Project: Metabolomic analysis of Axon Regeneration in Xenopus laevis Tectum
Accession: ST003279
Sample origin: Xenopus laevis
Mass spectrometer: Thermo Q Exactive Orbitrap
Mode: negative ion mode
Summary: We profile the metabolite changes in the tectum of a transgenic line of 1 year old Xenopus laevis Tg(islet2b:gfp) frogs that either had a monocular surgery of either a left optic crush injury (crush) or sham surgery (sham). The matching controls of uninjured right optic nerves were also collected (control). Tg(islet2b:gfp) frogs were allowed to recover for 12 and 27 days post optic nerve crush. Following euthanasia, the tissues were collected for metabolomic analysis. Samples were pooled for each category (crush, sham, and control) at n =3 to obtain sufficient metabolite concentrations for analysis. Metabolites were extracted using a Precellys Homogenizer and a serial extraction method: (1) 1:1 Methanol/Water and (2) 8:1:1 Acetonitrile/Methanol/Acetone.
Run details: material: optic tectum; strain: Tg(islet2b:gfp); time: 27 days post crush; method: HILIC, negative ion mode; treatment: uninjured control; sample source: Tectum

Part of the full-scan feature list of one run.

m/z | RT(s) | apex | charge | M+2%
262.976 | 46 | 1.0e4 | - | -
208.988 | 46 | 9.7e3 | - | -
112.982 | 46 | 6.7e3 | - | -
160.868 | 46 | 2.9e3 | - | -
118.991 | 46 | 2.5e3 | - | -
197.802 | 47 | 6.4e3 | - | -
392.193 | 47 | 3.4e3 | - | -
197.923 | 47 | 2.4e3 | - | -
198.808 | 48 | 2.9e4 | - | -
128.959 | 48 | 1.9e4 | - | -
439.685 | 48 | 1.3e4 | - | -
441.682 | 48 | 1.3e4 | - | -
135.970 | 48 | 1.2e4 | - | -
132.869 | 48 | 1.2e4 | - | -
443.679 | 48 | 8.3e3 | - | -
132.870 | 48 | 7.6e3 | - | -
437.688 | 48 | 6.8e3 | - | -
311.169 | 48 | 5.3e3 | - | -
445.676 | 48 | 3.4e3 | - | -
484.265 | 48 | 2.3e3 | - | -
595.326 | 48 | 2.2e3 | - | -
105.018 | 48 | 2.1e3 | - | -
107.955 | 49 | 2.2e3 | - | -
112.982 | 50 | 8.8e3 | - | -
180.973 | 52 | 4.3e4 | - | -
421.227 | 52 | 3.9e4 | - | -
248.961 | 52 | 2.6e4 | - | -
336.078 | 52 | 2.4e4 | 1 | -
186.001 | 52 | 1.7e4 | - | -
107.993 | 52 | 1.5e4 | - | -
316.948 | 52 | 1.1e4 | - | -
129.975 | 52 | 1.0e4 | - | -
136.909 | 52 | 9.4e3 | - | -
258.916 | 52 | 8.7e3 | - | -
196.947 | 52 | 7.6e3 | - | -
332.922 | 52 | 6.9e3 | - | -
325.185 | 52 | 6.2e3 | - | -
594.323 | 52 | 5.8e3 | - | -
384.936 | 52 | 5.3e3 | - | -
104.953 | 52 | 3.8e3 | - | -
